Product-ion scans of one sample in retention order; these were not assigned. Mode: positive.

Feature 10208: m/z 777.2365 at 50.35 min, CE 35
Ion m/z	INTENSITY
759.8327	182
758.3914	250
741.5877	1000
740.4285	407
702.2800	175
504.0797	225
445.9855	227
430.0492	199
429.0768	313
371.0020	232
355.2279	244
341.1046	172
282.0920	319
280.9841	442

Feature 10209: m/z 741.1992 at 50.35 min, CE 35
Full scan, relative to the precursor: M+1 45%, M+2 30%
Ion m/z	INTENSITY
724.5863	315
723.4688	812
722.4367	1000
695.4016	184
649.0671	148
627.0117	169
574.6821	200
573.2188	229
568.4360	225
553.4044	455
528.3990	179
501.4477	182
488.0685	201
444.2632	150

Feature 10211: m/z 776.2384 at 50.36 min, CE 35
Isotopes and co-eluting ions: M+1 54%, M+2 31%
Ion m/z	INTENSITY
758.9993	146
758.1703	136
740.9875	380
740.1668	1000
518.8394	214
502.7902	778
444.9068	394
429.0386	612
370.9978	393
354.9865	325
341.0622	217
325.0624	122
281.0741	838
267.0903	226

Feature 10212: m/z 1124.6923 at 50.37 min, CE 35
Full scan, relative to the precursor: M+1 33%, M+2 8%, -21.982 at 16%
Ion m/z	INTENSITY
1106.6771	250
1105.6483	47
1096.6431	33
1067.7637	61
1066.6715	1000
1065.8142	287
1038.7485	43
995.6326	79

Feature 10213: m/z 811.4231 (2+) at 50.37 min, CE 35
Ion m/z	INTENSITY
1221.5360	68
1165.5576	99
1164.5593	137
1065.5454	86
801.8273	79
793.1757	64
788.1445	191
737.4783	225
736.6043	1000
727.8016	62
723.2303	62
722.4333	74
681.0884	113
680.0460	488

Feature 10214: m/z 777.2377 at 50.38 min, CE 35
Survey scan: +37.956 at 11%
Ion m/z	INTENSITY
759.3853	258
758.4360	255
741.6903	761
740.8340	1000
740.1715	610
503.8863	654
502.8240	774
444.8984	450
430.0136	294
429.0012	533
371.8033	292
370.8560	479
282.1685	364
281.0168	911

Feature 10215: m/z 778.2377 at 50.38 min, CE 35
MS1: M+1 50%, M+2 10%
Ion m/z	INTENSITY
760.3475	443
759.4686	720
746.1436	299
742.6424	1000
741.7103	530
504.8776	538
447.0746	407
431.0739	326
429.9290	284
373.1082	274
370.9731	403
283.1324	246
282.1607	342
281.1659	827

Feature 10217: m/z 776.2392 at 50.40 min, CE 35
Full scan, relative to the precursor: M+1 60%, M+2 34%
Ion m/z	INTENSITY
758.6595	95
757.4497	109
740.5374	1000
739.3070	135
518.8260	145
502.8678	518
444.8907	296
429.0254	337
370.9962	280
355.0807	232
341.0898	161
281.1424	748
267.0459	115
249.0956	84

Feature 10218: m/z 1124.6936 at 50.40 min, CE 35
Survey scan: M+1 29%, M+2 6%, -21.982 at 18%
Ion m/z	INTENSITY
1106.6270	253
1105.6000	139
1096.6309	31
1067.7130	45
1066.6368	1000
1065.6198	627
1038.6733	36
995.6248	73
994.5616	53

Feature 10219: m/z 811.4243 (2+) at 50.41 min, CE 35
Ion m/z	INTENSITY
1165.5211	141
1164.5388	270
1065.4675	112
801.7001	89
793.2499	133
788.1794	261
737.1008	926
736.4041	1000
728.1467	103
722.6354	165
681.0325	174
680.0831	821
666.4924	125
665.7781	121

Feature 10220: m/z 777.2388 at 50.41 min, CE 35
Ion m/z	INTENSITY
759.5827	374
741.5453	875
740.5886	1000
503.8795	451
502.8271	564
444.9128	296
430.0742	262
429.0039	394
370.9842	283
356.0565	315
355.0977	269
282.2299	347
281.0962	890
267.0439	279

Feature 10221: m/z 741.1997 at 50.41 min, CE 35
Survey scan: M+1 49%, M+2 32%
Ion m/z	INTENSITY
725.3978	382
724.3932	156
723.5205	722
722.5743	1000
707.9501	172
705.2541	162
704.2049	159
695.0195	159
676.8146	206
626.8557	158
573.4851	165
519.1094	160
517.6869	154
444.0912	161

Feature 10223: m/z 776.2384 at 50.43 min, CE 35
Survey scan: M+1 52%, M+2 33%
Ion m/z	INTENSITY
758.4190	125
757.3180	114
740.4497	1000
739.4985	188
518.7862	187
502.8166	757
444.8932	313
428.9978	399
371.0701	200
355.1099	267
341.0498	247
324.9507	88
281.1233	890
267.1643	103

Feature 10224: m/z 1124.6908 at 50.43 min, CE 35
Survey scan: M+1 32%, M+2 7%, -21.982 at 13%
Ion m/z	INTENSITY
1106.6416	259
1105.6589	130
1096.7595	36
1067.5905	66
1066.6144	1000
1065.6586	564
1038.7231	47
995.6102	65
994.5907	47

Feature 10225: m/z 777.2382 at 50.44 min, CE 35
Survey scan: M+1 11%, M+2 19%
Ion m/z	INTENSITY
741.4815	1000
740.5452	962
503.9297	257
502.9106	559
444.9904	211
430.1334	313
428.9348	356
372.0223	178
370.9790	467
355.1074	412
341.1081	232
282.1619	320
281.0311	889
267.0248	172

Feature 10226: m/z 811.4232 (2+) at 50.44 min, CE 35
Ion m/z	INTENSITY
1221.5538	112
1165.5635	160
1164.5400	279
1065.4840	127
801.6928	99
793.5477	131
789.1593	91
788.1039	299
737.0241	1000
736.3205	953
722.6844	293
680.5666	478
679.8527	542
666.1240	248

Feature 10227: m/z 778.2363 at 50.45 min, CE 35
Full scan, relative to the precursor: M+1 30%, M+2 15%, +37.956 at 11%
Ion m/z	INTENSITY
760.5344	222
759.5754	255
742.5046	1000
741.5182	164
504.7623	453
502.9314	111
444.9848	106
430.8951	193
429.1413	194
372.9431	149
371.0833	107
283.1838	157
282.2788	251
281.1839	419

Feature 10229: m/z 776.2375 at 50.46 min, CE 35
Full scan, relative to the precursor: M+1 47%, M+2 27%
Ion m/z	INTENSITY
740.4625	1000
739.5210	167
701.7767	174
518.5577	234
502.9936	630
444.9415	329
429.0782	462
371.0631	425
355.0991	333
341.0591	329
281.0230	741
267.1751	149
265.0939	115
249.0813	165

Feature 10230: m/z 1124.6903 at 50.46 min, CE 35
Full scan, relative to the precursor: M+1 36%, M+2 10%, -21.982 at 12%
Ion m/z	INTENSITY
1106.6760	243
1105.6274	119
1096.6716	40
1067.7676	80
1066.6675	1000
1065.6844	593
1038.6660	48
995.7180	76
994.6897	52

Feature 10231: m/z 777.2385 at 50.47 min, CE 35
Ion m/z	INTENSITY
741.5561	842
740.5544	1000
702.1967	187
504.0193	304
503.0247	346
444.7228	236
429.8965	176
429.0658	266
370.8818	302
355.1276	231
342.1777	219
297.0108	142
282.2168	199
281.0999	488

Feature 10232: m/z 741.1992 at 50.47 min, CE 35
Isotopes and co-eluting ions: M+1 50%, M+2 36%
Ion m/z	INTENSITY
725.3474	227
724.5082	284
723.5609	670
722.5085	1000
708.5484	218
704.0476	353
694.6526	200
683.8538	205
649.4124	286
574.4562	233
553.8589	196
539.0324	215
528.7899	209
281.0688	213

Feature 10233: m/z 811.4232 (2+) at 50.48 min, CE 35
Ion m/z	INTENSITY
1221.5449	53
1165.6057	117
1164.5817	151
1065.4849	89
801.8496	70
793.2360	90
788.1930	216
737.4874	204
736.5992	1000
722.5782	112
681.1105	88
680.1123	469
666.4446	95
665.7422	73

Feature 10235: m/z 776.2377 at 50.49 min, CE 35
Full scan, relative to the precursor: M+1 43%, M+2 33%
Ion m/z	INTENSITY
759.5469	123
757.4379	125
740.5136	1000
739.7206	329
701.9597	218
518.8695	196
502.8411	622
444.8813	392
429.0168	482
371.0814	483
355.1497	375
341.0838	219
281.1822	773
267.0411	206

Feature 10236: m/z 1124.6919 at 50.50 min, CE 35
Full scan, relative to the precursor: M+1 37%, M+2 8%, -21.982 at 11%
Ion m/z	INTENSITY
1106.6985	267
1105.6661	76
1067.6821	70
1066.6213	1000
1065.6658	345
1038.7955	31
995.7136	61

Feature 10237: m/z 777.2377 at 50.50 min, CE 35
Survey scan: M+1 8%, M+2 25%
Ion m/z	INTENSITY
759.5914	345
758.4136	234
741.5182	1000
740.3105	198
702.4290	136
503.9687	333
502.9441	324
445.8615	260
444.6824	198
430.0010	158
429.0920	222
370.8629	332
282.0373	187
281.0506	595

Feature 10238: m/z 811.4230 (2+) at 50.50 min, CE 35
Ion m/z	INTENSITY
1221.5920	65
1165.4966	111
1164.5243	153
1065.4871	74
793.1089	79
788.5809	105
787.8891	84
737.4994	210
736.5786	1000
722.6898	116
680.9801	94
680.0944	447
666.4946	76
665.8067	48

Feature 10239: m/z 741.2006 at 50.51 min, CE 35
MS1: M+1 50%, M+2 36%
Ion m/z	INTENSITY
723.3936	1000
722.5826	925
709.4120	182
695.5552	377
694.4675	583
683.3575	238
681.5499	187
648.3471	219
627.4875	223
625.4990	183
586.2776	261
575.4153	193
554.0313	242
517.3571	190

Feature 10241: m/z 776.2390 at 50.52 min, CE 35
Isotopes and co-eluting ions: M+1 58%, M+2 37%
Ion m/z	INTENSITY
740.5596	1000
739.4235	113
518.5341	108
502.8770	746
502.2190	80
444.9156	436
428.9644	458
371.0297	317
355.0828	286
341.1255	227
325.0333	133
296.9438	93
281.0476	885
267.0695	217

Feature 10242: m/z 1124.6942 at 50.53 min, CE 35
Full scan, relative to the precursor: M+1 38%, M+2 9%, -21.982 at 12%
Ion m/z	INTENSITY
1106.6869	270
1105.7136	150
1096.6873	42
1067.6705	84
1066.6023	1000
1065.6328	667
1038.6230	41
995.6511	77
994.6414	45

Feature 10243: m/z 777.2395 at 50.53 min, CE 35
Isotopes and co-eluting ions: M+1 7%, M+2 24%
Ion m/z	INTENSITY
741.6600	484
740.6105	1000
739.7530	154
518.9120	148
504.0541	175
502.9056	517
445.0174	224
429.0215	389
370.9181	294
355.1229	148
341.0030	111
282.1780	115
281.1255	624
266.9972	144

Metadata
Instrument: LTQ-FT (Thermo Fisher Scientific)
Sample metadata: a blank or control run
Dataset: Comaparaive metabolite analysis of three Allium species
Accession: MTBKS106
